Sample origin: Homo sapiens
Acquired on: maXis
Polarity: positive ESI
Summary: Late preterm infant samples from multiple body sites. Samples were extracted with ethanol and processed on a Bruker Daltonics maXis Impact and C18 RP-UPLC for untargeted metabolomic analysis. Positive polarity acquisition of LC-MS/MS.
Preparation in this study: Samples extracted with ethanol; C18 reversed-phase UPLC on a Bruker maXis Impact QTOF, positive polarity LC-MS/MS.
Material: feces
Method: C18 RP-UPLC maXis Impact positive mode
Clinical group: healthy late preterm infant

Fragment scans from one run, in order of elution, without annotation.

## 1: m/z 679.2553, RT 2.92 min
243.105:12 337.107:555 338.110:131 339.111:27 365.016:10 365.138:999 366.142:236 367.145:33 391.086:26

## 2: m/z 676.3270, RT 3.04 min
116.072:29 149.059:31 163.076:80 213.125:462 214.128:81 252.091:105 323.127:35 337.106:543 338.108:73 351.123:156 352.129:31 365.138:999 366.140:171 464.209:53

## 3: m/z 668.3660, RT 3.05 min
164.108:131 196.134:196 199.182:97 230.141:118 277.192:780 278.195:119 305.188:412 307.204:220 309.183:105 335.198:124 422.268:999 423.270:220 434.268:185 452.278:419

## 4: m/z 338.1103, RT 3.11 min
105.036:346 131.003:399 149.013:376 149.062:109 151.009:267 167.022:350 169.020:280 191.026:184 197.014:194 215.024:169 235.089:148 252.098:109 263.002:126 338.110:999

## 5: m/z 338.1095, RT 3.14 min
98.975:214 134.096:456 149.014:511 149.059:209 151.010:518 159.084:309 167.024:354 169.018:433 181.051:431 219.099:209 249.113:309 263.007:296 338.109:999

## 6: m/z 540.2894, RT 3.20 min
70.069:38 86.097:21 116.071:100 159.094:68 181.050:30 187.092:158 189.088:19 213.124:999 214.128:177 215.087:155 219.103:24 300.174:24 328.168:23 337.108:43

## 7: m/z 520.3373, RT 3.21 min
87.046:61 89.061:621 120.082:46 131.074:64 133.086:999 134.090:128 149.061:68 177.112:382 178.115:62 181.051:77 221.142:50 337.102:114 503.308:134 504.317:51

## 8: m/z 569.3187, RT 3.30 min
70.066:8 116.072:19 133.087:8 146.064:18 181.048:8 213.125:271 214.128:27 217.101:24 227.085:13 245.098:41 249.113:81 250.117:16 337.106:10 569.319:999

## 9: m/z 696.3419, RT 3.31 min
159.093:999 171.113:441 228.136:219 260.142:208 288.134:206 311.175:314 327.147:189 329.183:479 351.137:619 352.143:176 368.164:563 487.269:273 497.255:239 696.343:420

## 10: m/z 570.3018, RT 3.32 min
70.067:31 104.053:19 116.071:70 146.064:50 213.124:999 214.128:124 217.102:113 227.088:24 245.097:191 246.100:34 249.114:50 323.200:25 337.108:20 365.140:29

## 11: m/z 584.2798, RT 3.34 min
70.068:34 86.096:33 116.071:68 151.040:51 162.061:37 213.124:999 214.128:102 231.081:64 233.093:56 259.077:42 261.094:45 267.158:557 268.162:138 337.106:85

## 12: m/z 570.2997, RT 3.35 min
70.067:40 116.071:83 136.077:29 146.065:70 174.059:22 213.124:999 214.127:111 217.101:108 227.085:31 245.097:210 246.099:41 323.200:39 337.107:22 365.135:26

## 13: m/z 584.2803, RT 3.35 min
70.066:27 86.097:39 116.071:85 181.050:42 203.084:32 213.124:999 214.127:111 231.081:68 233.096:27 259.076:59 261.093:30 267.158:450 268.160:75 337.109:82

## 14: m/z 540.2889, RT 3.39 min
70.068:56 86.098:53 116.073:75 144.050:44 159.097:40 181.051:45 187.091:156 213.124:999 214.127:70 215.087:151 219.104:58 220.103:41 337.106:83 419.230:51

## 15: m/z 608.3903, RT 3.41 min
89.060:218 133.086:362 177.112:105 191.123:91 195.186:126 213.125:89 223.180:291 251.179:230 267.159:999 268.159:174 291.124:138 337.107:153 365.142:184 563.183:151

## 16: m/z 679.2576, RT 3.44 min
213.124:131 214.130:23 227.088:16 252.091:38 337.107:542 338.110:112 339.112:14 341.221:32 351.125:34 365.139:999 365.222:24 366.141:221 367.145:34 391.084:14

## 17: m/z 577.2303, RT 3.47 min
167.071:46 168.072:12 233.081:19 261.112:97 262.114:15 265.144:22 267.161:18 337.107:195 338.111:46 365.139:244 366.141:46 442.180:18 445.186:20 577.230:999

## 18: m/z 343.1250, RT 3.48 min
98.977:29 105.034:999 106.037:75 121.063:23 149.059:34 163.076:781 164.078:110 167.073:84 181.051:42 184.136:86 197.013:29 216.070:34 222.074:24 240.082:84

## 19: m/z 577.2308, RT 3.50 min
149.058:38 213.124:43 233.082:141 261.111:360 263.085:43 265.142:120 267.158:63 337.108:744 338.110:143 365.138:999 366.141:179 541.179:93 575.211:60 577.232:422

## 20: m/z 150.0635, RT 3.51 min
77.040:210 78.043:22 95.050:319 96.054:26 105.004:19 105.035:999 106.039:63

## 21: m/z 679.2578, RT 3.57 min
213.125:265 214.127:34 252.091:65 323.129:36 337.106:509 338.111:109 341.222:35 351.124:82 365.139:999 365.217:23 366.142:248 367.141:29 391.091:15 464.214:26

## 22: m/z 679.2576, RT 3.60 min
213.123:79 252.094:18 323.123:18 337.106:520 338.109:111 339.113:14 341.218:14 351.126:21 365.139:999 366.142:203 367.142:28 367.212:11 391.086:17

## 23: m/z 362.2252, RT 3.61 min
105.034:519 106.037:42 120.084:56 130.068:44 163.076:999 164.080:82 215.025:70

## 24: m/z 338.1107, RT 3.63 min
105.036:324 131.002:502 149.013:651 149.060:188 151.010:314 167.023:212 169.017:375 215.021:163 338.109:999

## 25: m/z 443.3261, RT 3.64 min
72.083:221 86.098:239 105.033:29 132.103:77 185.166:999 186.167:86 213.160:420 214.164:77 215.021:32 231.172:217 233.081:251 234.085:44 267.056:36 313.110:31

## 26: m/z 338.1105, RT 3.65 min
105.033:198 131.002:294 147.079:119 149.011:453 151.009:285 161.096:128 167.024:310 169.020:206 200.110:123 247.048:102 263.004:123 285.067:144 338.110:999

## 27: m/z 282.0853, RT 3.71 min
77.041:60 105.034:589 106.038:89 149.061:286 151.051:64 160.990:103 179.002:271 197.013:673 198.017:102 215.025:999 216.029:59 233.034:103 249.045:66 267.057:135

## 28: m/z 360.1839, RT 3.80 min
105.034:930 106.037:87 121.065:79 163.077:999 164.080:152 167.070:45 174.112:46 181.049:50 202.109:165 215.025:60

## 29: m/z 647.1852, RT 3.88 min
149.061:33 311.085:13 333.065:651 334.068:187 335.065:94 335.187:25 337.107:999 338.111:146 339.115:22

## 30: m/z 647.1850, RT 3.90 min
149.061:44 333.066:354 334.068:70 335.064:29 335.184:24 337.107:999 338.112:109 339.114:12

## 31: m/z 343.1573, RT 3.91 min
105.034:847 106.039:43 163.044:37 163.076:999 164.079:105

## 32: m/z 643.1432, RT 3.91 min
149.060:285 151.040:35 213.126:157 214.129:40 315.113:32 333.066:999 334.069:71 335.182:55 337.108:715 338.121:48

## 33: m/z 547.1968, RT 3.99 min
89.062:16 149.063:17 213.124:18 225.070:14 233.081:148 234.084:23 310.160:73 311.164:19 337.107:999 338.110:196 339.114:23 407.065:11

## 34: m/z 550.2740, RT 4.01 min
197.078:37 211.146:34 213.125:155 214.129:22 225.073:134 226.074:22 233.079:163 234.085:42 310.159:102 326.209:27 337.107:999 338.112:302 339.112:30 365.139:18

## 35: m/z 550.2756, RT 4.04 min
169.082:51 183.150:48 197.076:33 211.147:72 213.124:512 214.130:57 225.071:374 226.076:46 233.079:185 234.083:33 326.209:89 337.107:999 338.111:435 339.116:78

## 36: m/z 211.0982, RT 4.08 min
77.039:42 78.042:26 95.051:148 105.035:999 106.036:76 149.061:559 150.063:45

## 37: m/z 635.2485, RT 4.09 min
131.002:71 149.013:82 213.128:121 228.971:283 246.981:999 264.991:180 337.107:73 365.133:68 469.161:243 487.171:382 488.183:126 543.198:260 544.203:87 561.207:72

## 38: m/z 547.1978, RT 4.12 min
116.074:12 149.061:17 169.081:11 197.073:15 213.124:86 225.071:66 233.080:148 234.084:16 337.108:999 337.255:12 338.111:218 339.111:18 412.290:16

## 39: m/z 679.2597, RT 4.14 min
163.077:11 243.102:16 337.063:26 337.108:549 338.111:89 339.115:12 363.180:13 365.139:999 366.079:10 366.141:223 367.145:37 391.089:17

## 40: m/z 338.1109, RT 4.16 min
105.035:226 131.003:285 149.012:254 151.009:300 169.020:283 178.124:190 191.023:170 197.016:106 215.025:240 285.068:144 338.111:999

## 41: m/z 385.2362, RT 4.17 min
128.108:999 129.111:56 149.060:69 155.074:36 157.099:40 212.165:123 222.145:37 226.141:41 240.162:160 309.128:38

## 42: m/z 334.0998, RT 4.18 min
85.029:10 95.050:12 105.035:286 106.038:24 149.015:20 149.061:999 150.064:116 151.066:15 167.026:12 169.018:12 197.013:26 215.024:23

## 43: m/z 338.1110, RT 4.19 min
105.033:177 131.003:628 149.013:666 149.061:144 151.007:199 167.026:521 169.022:316 197.016:220 215.022:144 263.004:182 292.235:132 336.259:246 338.113:999

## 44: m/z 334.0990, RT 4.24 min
95.050:15 105.034:306 106.038:22 149.017:20 149.061:999 150.064:121 151.008:10 179.002:12 197.014:14 215.026:29

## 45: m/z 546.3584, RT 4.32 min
213.126:29 225.073:13 233.051:12 233.080:143 234.084:23 337.107:999 338.111:155 339.116:21 546.358:15

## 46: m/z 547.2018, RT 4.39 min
86.098:12 213.125:17 233.079:144 234.083:13 337.108:999 338.110:194 339.112:26 340.118:12

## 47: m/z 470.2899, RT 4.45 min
163.087:175 183.095:340 194.119:229 211.091:230 212.131:404 214.145:136 239.088:999 240.089:203 241.086:111 261.113:269 279.211:110 297.217:185 325.215:162 470.295:435

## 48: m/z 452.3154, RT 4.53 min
105.034:145 110.073:414 149.065:142 156.078:353 163.079:65 197.011:87 215.024:83 251.177:66 285.069:72 406.308:334 407.315:73 408.315:65 449.255:81 452.314:999

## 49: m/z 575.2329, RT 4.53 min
261.112:414 262.117:69 337.108:999 338.111:214 339.114:26 365.142:47 366.144:12

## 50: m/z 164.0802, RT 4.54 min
77.040:242 84.960:29 95.050:285 96.053:32 105.035:999 106.043:38

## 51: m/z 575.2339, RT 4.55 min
261.113:466 262.115:72 337.108:999 338.111:209 339.117:26 365.140:55 366.147:15

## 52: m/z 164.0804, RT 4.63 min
77.041:213 95.050:293 96.052:31 105.037:999 106.044:54

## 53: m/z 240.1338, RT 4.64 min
77.042:24 79.056:29 95.051:67 105.035:999 106.038:106 123.045:25 163.077:213 164.081:40 197.015:16

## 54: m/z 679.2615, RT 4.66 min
243.102:12 337.030:11 337.109:512 338.111:118 339.113:17 353.239:14 365.140:999 366.059:11 366.143:207 367.143:27 369.200:15 387.208:76 391.085:12

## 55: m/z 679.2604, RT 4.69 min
337.109:583 338.112:114 339.114:16 353.237:34 365.140:999 366.144:204 367.145:37 369.201:44 387.210:66 391.088:13

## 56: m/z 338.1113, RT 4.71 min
105.034:186 131.004:424 149.014:569 151.008:517 167.024:337 169.020:429 215.023:322 263.011:176 338.112:999

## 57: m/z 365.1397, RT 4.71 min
105.035:67 149.062:74 197.012:80 215.024:103 243.101:137 247.089:54 363.180:84 365.140:999

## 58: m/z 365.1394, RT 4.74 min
105.033:70 149.062:60 197.017:101 215.025:100 349.196:51 365.140:999

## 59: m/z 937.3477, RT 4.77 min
287.142:13 299.142:568 300.145:135 301.149:15 457.167:17 475.176:999 476.180:248 477.183:61 583.262:11 585.277:28 761.317:34 762.305:11 937.349:24

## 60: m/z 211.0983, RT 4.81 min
77.040:46 95.051:117 105.035:999 106.037:68 149.016:44 149.061:280 150.064:66

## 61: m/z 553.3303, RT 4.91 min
149.057:35 159.118:35 194.118:698 195.123:60 239.140:41 279.210:201 280.214:54 307.205:999 308.207:173 309.210:70 335.200:167 337.109:106 551.289:34 551.324:63

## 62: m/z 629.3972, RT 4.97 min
141.020:85 159.117:54 213.164:54 246.983:48 345.147:57 363.307:141 381.319:999 382.323:347 383.324:49 399.331:323 400.334:151 417.341:84 557.353:96 575.365:83

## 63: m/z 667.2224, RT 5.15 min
165.090:27 337.109:633 338.112:125 353.027:24 353.103:999 354.106:219 441.343:24 622.035:45

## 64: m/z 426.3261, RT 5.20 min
145.103:50 147.118:66 159.118:46 199.149:47 213.165:65 227.181:34 245.156:57 273.188:37 337.258:42 355.267:999 356.271:238 357.274:39 373.279:77 411.229:48

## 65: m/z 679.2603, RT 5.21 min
337.109:576 338.111:130 355.268:547 356.269:149 357.276:29 365.141:999 366.143:205 367.144:31 373.280:154 374.283:38 447.250:31 465.258:130 466.256:30 483.270:30

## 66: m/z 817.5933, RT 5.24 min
159.119:11 213.165:15 245.155:21 337.255:38 355.267:999 356.270:264 357.274:40 373.278:607 374.282:165 375.284:22 391.291:24

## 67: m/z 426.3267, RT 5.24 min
145.102:45 147.118:58 159.118:46 161.134:35 199.150:45 213.166:70 245.156:85 261.186:37 273.187:35 337.254:49 354.169:52 355.267:999 356.271:227 373.279:89

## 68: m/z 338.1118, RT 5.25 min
105.033:123 131.003:331 145.103:118 149.012:442 149.059:123 151.009:227 167.024:223 169.019:297 209.136:130 215.025:182 263.005:227 336.194:130 338.112:999

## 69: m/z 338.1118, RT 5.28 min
105.032:189 131.003:459 149.013:438 151.011:385 167.024:238 169.020:346 187.030:131 197.015:186 215.031:164 338.111:999

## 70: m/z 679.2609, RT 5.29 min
243.104:13 337.107:510 338.112:114 339.112:12 365.034:10 365.140:999 366.144:217 367.149:36

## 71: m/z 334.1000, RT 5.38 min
95.050:13 105.035:271 106.039:21 149.013:35 149.061:999 150.064:95 151.065:16 160.992:13 167.026:12 169.021:12 179.001:13 197.013:27 215.024:29 285.070:13

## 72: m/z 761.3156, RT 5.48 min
287.142:20 299.142:999 300.146:243 301.145:31 313.155:16 445.238:16 475.111:15 475.178:469 476.180:121 477.185:23

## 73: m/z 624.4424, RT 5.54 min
393.975:15 413.980:15 415.977:13 455.991:23 476.000:21 477.994:39 540.012:105 541.016:14 558.026:34 622.038:999

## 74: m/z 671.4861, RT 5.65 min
163.077:11 337.210:21 355.220:119 356.224:19 373.231:999 374.234:186 375.235:21 377.225:14 391.242:70 392.242:14 396.253:14 669.340:28 671.488:72

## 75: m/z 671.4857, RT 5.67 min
163.078:35 337.210:22 355.219:140 356.220:39 361.234:22 371.217:26 373.231:999 374.236:188 375.238:39 377.228:17 391.247:69 396.247:30 669.339:69 671.495:36

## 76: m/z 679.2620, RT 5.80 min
337.108:513 338.114:99 365.141:999 366.145:206 367.150:27 391.096:10 437.201:54 438.202:39 501.358:22

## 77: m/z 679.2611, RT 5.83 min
337.033:12 337.109:480 338.114:108 339.118:14 365.141:999 366.145:226 367.146:36 437.201:16 501.365:16 677.451:10

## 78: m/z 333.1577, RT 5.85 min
105.035:333 106.037:25 149.062:999 150.065:145 151.067:12 160.993:12 167.025:11 179.003:22 197.015:52 215.025:58 285.070:17

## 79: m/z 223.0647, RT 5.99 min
77.040:152 95.050:154 100.992:60 105.035:895 106.037:76 131.003:68 149.013:75 160.992:141 163.028:65 167.028:66 179.004:329 197.014:635 215.026:999 216.029:82

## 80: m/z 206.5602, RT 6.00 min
77.040:91 95.052:342 105.035:999 106.039:56 150.984:79 160.991:222 168.996:56 178.972:51 179.005:362 184.008:52 197.014:888 198.018:47

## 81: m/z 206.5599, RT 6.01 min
56.969:55 77.040:149 95.050:285 105.035:999 106.038:95 117.003:107 150.988:98 160.995:238 168.998:59 179.005:440 180.007:47 197.015:925 198.015:41 202.017:50

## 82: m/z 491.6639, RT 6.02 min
105.035:434 149.061:652 150.065:72 197.014:63 215.025:114 267.058:69 285.068:98 334.101:999 335.104:129 345.070:36 371.086:123 389.097:95 475.114:282 476.117:84

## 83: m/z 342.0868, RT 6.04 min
95.051:45 105.035:999 106.039:62 149.062:383 150.064:37 150.985:111 163.076:297 164.082:48 168.996:36 195.013:72 212.987:139 230.997:41 239.001:101 283.030:143

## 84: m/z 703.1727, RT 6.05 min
149.062:60 197.014:18 215.025:29 267.058:32 285.068:52 371.084:25 389.051:167 390.056:27 391.048:55 407.062:999 408.065:195 409.060:324 410.062:57 425.072:26

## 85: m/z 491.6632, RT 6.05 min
105.035:401 149.061:691 150.065:73 179.005:41 197.014:80 215.026:132 267.058:69 285.067:104 334.101:999 335.105:124 371.085:130 389.097:95 475.114:251 476.117:74

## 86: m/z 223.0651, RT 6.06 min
77.040:111 95.051:131 105.036:840 106.039:69 119.003:41 149.014:36 160.994:91 163.028:42 167.025:40 179.004:319 197.015:562 198.017:48 215.026:999 216.028:86

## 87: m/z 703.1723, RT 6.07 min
149.061:65 197.015:24 215.028:31 267.059:39 285.069:56 371.085:34 389.052:127 390.057:29 391.046:42 407.062:999 408.064:186 409.060:292 410.064:40 411.058:23

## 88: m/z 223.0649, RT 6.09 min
77.041:209 95.050:222 98.977:58 105.035:783 106.052:57 117.001:103 131.003:60 149.013:126 160.997:96 167.026:66 179.004:379 197.014:508 198.017:71 215.025:999

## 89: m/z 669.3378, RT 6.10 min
149.061:33 163.079:60 337.110:126 338.111:35 353.089:41 355.220:133 356.231:42 371.216:58 373.231:999 374.236:219 389.222:28 391.243:328 392.243:77 669.346:139

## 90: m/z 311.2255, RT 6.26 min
81.071:50 105.035:373 119.087:39 149.017:94 149.062:999 160.996:34 165.130:39 197.016:33 293.215:469 294.217:74

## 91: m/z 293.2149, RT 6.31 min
95.052:49 121.066:57 151.114:68 164.121:42 197.014:79 215.025:187 293.214:999
